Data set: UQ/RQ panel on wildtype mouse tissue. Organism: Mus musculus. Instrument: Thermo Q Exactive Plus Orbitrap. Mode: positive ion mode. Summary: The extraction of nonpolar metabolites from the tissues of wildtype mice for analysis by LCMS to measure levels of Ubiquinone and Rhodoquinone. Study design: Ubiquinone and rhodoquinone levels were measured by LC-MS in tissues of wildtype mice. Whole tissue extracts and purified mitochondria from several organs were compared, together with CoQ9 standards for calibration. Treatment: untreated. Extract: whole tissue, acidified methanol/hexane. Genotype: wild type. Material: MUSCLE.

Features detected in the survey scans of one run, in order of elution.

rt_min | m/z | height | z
8.29 | 761.584 | 2.1e4 | -
8.29 | 799.571 | 5.1e4 | -
8.29 | 929.689 | 4.7e4 | -
8.29 | 916.693 | 4.6e4 | -
8.29 | 759.575 | 3.4e4 | -
8.29 | 837.595 | 3.0e4 | -
8.29 | 796.662 | 2.9e4 | -
8.29 | 658.514 | 2.8e4 | -
8.29 | 879.761 | 2.5e4 | -
8.29 | 812.622 | 2.5e4 | -
8.29 | 699.396 | 2.3e4 | -
8.29 | 609.358 | 2.3e4 | -
8.29 | 851.596 | 2.3e4 | -
8.29 | 853.718 | 2.3e4 | -
8.29 | 753.492 | 2.1e4 | -
8.29 | 903.640 | 3.3e4 | -
8.29 | 659.532 | 2.6e4 | -
8.29 | 795.617 | 2.3e4 | -
8.29 | 970.742 | 2.2e4 | -
8.29 | 600.472 | 2.2e4 | -
8.30 | 904.829 | 3.7e4 | -
8.31 | 825.589 | 3.3e4 | -
8.31 | 688.529 | 2.6e4 | -
8.31 | 639.428 | 2.5e4 | -
8.31 | 853.727 | 2.4e4 | -
8.31 | 672.536 | 2.2e4 | -
8.31 | 856.648 | 3.4e4 | -
8.31 | 674.501 | 2.3e4 | -
8.31 | 705.510 | 2.2e4 | -
8.31 | 888.741 | 3.4e4 | -
8.31 | 829.624 | 3.4e4 | -
8.31 | 916.697 | 3.3e4 | -
8.31 | 950.673 | 3.2e4 | -
8.31 | 847.623 | 3.0e4 | -
8.31 | 825.578 | 2.9e4 | -
8.31 | 793.570 | 2.7e4 | -
8.31 | 769.604 | 2.4e4 | -
8.31 | 849.606 | 2.3e4 | -
8.31 | 860.696 | 2.2e4 | -
8.31 | 656.503 | 2.2e4 | -
8.31 | 699.395 | 2.1e4 | -
8.32 | 839.666 | 5.4e4 | -
8.32 | 961.720 | 3.5e4 | -
8.32 | 903.668 | 3.4e4 | 1
8.32 | 797.625 | 3.2e4 | -
8.32 | 969.739 | 3.1e4 | -
8.32 | 880.614 | 3.1e4 | -
8.32 | 800.580 | 2.7e4 | -
8.32 | 758.591 | 2.3e4 | -
8.32 | 809.575 | 2.3e4 | -
8.32 | 879.638 | 4.2e4 | -
8.32 | 799.564 | 4.5e4 | -
8.33 | 686.393 | 5.4e4 | -
8.33 | 701.400 | 4.9e4 | -
8.33 | 785.578 | 4.0e4 | -
8.33 | 757.444 | 3.7e4 | -
8.33 | 942.734 | 3.5e4 | -
8.33 | 843.722 | 3.0e4 | -
8.33 | 788.601 | 3.0e4 | -
8.33 | 879.785 | 2.9e4 | -
8.33 | 853.613 | 2.3e4 | -
8.33 | 753.505 | 2.3e4 | -
8.33 | 631.557 | 2.1e4 | -
8.33 | 815.640 | 2.7e4 | -
8.33 | 877.754 | 2.2e4 | -
8.34 | 957.698 | 2.1e4 | -
8.34 | 799.575 | 3.5e4 | 1
8.34 | 955.732 | 2.5e4 | -
8.34 | 644.493 | 3.3e4 | -
8.34 | 825.594 | 3.0e4 | 1
8.34 | 828.619 | 2.3e4 | -
8.34 | 830.625 | 2.1e4 | -
8.34 | 789.605 | 2.1e4 | -
8.35 | 968.743 | 2.3e4 | -
8.35 | 786.588 | 2.2e4 | -
8.35 | 800.581 | 2.6e4 | -
8.35 | 833.425 | 2.4e4 | -
8.35 | 904.641 | 2.2e4 | -
8.36 | 639.427 | 2.8e4 | -
8.36 | 880.617 | 3.5e4 | -
8.36 | 815.654 | 2.9e4 | -
8.36 | 783.590 | 2.6e4 | -
8.36 | 853.588 | 2.4e4 | -
8.36 | 761.583 | 2.3e4 | -
8.36 | 970.729 | 2.1e4 | -
8.36 | 649.450 | 3.5e4 | 1
8.37 | 695.488 | 2.6e4 | -
8.37 | 821.613 | 2.5e4 | -
8.37 | 683.436 | 2.4e4 | -
8.37 | 643.354 | 2.5e4 | -
8.37 | 694.483 | 2.5e4 | -
8.37 | 747.534 | 3.2e4 | -
8.37 | 954.725 | 3.0e4 | -
8.37 | 604.610 | 2.4e4 | -
8.37 | 727.461 | 2.4e4 | 1
8.37 | 733.554 | 2.3e4 | -
8.38 | 673.486 | 4.0e4 | -
8.38 | 616.626 | 3.7e4 | -
8.38 | 649.445 | 3.5e4 | -
8.38 | 864.629 | 3.1e4 | -
8.38 | 952.707 | 3.1e4 | -
8.38 | 755.564 | 2.8e4 | -
8.38 | 793.564 | 2.4e4 | -
8.38 | 792.555 | 2.3e4 | -
8.38 | 799.570 | 5.3e4 | -
8.38 | 872.750 | 4.7e4 | 1
8.38 | 967.717 | 3.5e4 | -
8.38 | 843.693 | 3.2e4 | -
8.38 | 814.649 | 3.0e4 | -
8.38 | 658.511 | 2.8e4 | -
8.38 | 950.684 | 2.7e4 | -
8.38 | 902.697 | 2.7e4 | -
8.38 | 874.806 | 2.7e4 | -
8.38 | 833.595 | 2.6e4 | -
8.38 | 861.610 | 2.5e4 | -
8.38 | 643.370 | 2.4e4 | -
8.38 | 707.482 | 2.2e4 | -
8.38 | 674.500 | 2.2e4 | -
8.38 | 844.715 | 2.2e4 | -
8.38 | 813.620 | 3.7e4 | -
8.38 | 837.588 | 3.4e4 | -
8.38 | 833.440 | 2.5e4 | -
8.38 | 769.610 | 2.5e4 | -
8.38 | 970.739 | 2.2e4 | -
8.38 | 955.729 | 2.7e4 | -
8.38 | 853.608 | 2.5e4 | -
8.39 | 829.629 | 2.2e4 | -
8.39 | 872.761 | 3.4e4 | -
8.39 | 968.730 | 2.3e4 | -
8.39 | 783.609 | 2.6e4 | -
8.39 | 815.641 | 2.4e4 | -
8.39 | 635.452 | 2.1e4 | -
8.40 | 901.746 | 2.9e4 | -
8.40 | 879.640 | 4.8e4 | -
8.40 | 945.731 | 4.7e4 | -
8.40 | 683.447 | 2.6e4 | -
8.40 | 705.511 | 2.2e4 | -
8.40 | 878.813 | 2.3e4 | -
8.40 | 737.548 | 2.3e4 | -
8.40 | 903.647 | 4.2e4 | -
8.40 | 649.456 | 3.5e4 | -
8.40 | 977.704 | 2.5e4 | -
8.40 | 769.614 | 2.5e4 | -
8.40 | 975.745 | 2.1e4 | -
8.41 | 944.734 | 3.1e4 | -
8.41 | 930.686 | 2.2e4 | -
8.42 | 757.468 | 4.8e4 | -
8.42 | 785.577 | 4.5e4 | 1
8.42 | 856.648 | 3.5e4 | -
8.42 | 796.661 | 3.5e4 | -
8.42 | 903.665 | 3.4e4 | -
8.42 | 820.601 | 3.4e4 | 1
8.42 | 827.602 | 3.1e4 | -
8.42 | 888.763 | 3.1e4 | -
8.42 | 965.727 | 3.0e4 | -
8.42 | 902.686 | 3.0e4 | -
8.42 | 793.569 | 2.7e4 | -
8.42 | 655.491 | 2.6e4 | -
8.42 | 973.738 | 2.5e4 | 1
8.42 | 672.517 | 2.4e4 | -
8.42 | 957.701 | 2.4e4 | -
8.42 | 810.549 | 2.1e4 | -
8.42 | 847.630 | 3.2e4 | -
8.42 | 954.721 | 2.5e4 | -
8.42 | 874.805 | 2.5e4 | -
8.42 | 947.722 | 3.6e4 | -
8.42 | 812.618 | 2.1e4 | -
8.43 | 793.554 | 2.5e4 | -
8.44 | 815.651 | 2.7e4 | -
8.44 | 797.549 | 2.7e4 | -
8.44 | 783.616 | 2.6e4 | -
8.44 | 957.718 | 2.6e4 | -
8.44 | 796.534 | 2.1e4 | -
8.44 | 639.410 | 2.7e4 | -
8.44 | 796.644 | 2.3e4 | -
8.45 | 821.616 | 2.3e4 | -
8.45 | 777.567 | 2.1e4 | -
8.45 | 903.662 | 3.7e4 | -
8.45 | 829.622 | 3.4e4 | -
8.45 | 825.594 | 3.2e4 | 1
8.45 | 761.574 | 2.5e4 | -
8.45 | 965.714 | 2.5e4 | -
8.45 | 643.370 | 2.3e4 | -
8.45 | 853.611 | 2.2e4 | -
8.45 | 733.554 | 2.1e4 | -
8.46 | 900.770 | 4.9e4 | -
8.46 | 604.609 | 2.8e4 | -
8.46 | 755.566 | 2.5e4 | -
8.46 | 879.640 | 5.4e4 | -
8.46 | 839.666 | 5.3e4 | -
8.46 | 872.753 | 5.3e4 | -
8.46 | 947.717 | 4.8e4 | -
8.46 | 845.616 | 4.8e4 | 1
8.46 | 928.714 | 4.8e4 | -
8.46 | 814.646 | 4.5e4 | 1
8.46 | 963.727 | 4.2e4 | -
8.46 | 803.607 | 4.2e4 | -
8.46 | 649.450 | 4.0e4 | -
8.46 | 837.597 | 4.0e4 | -
8.46 | 944.722 | 3.9e4 | -
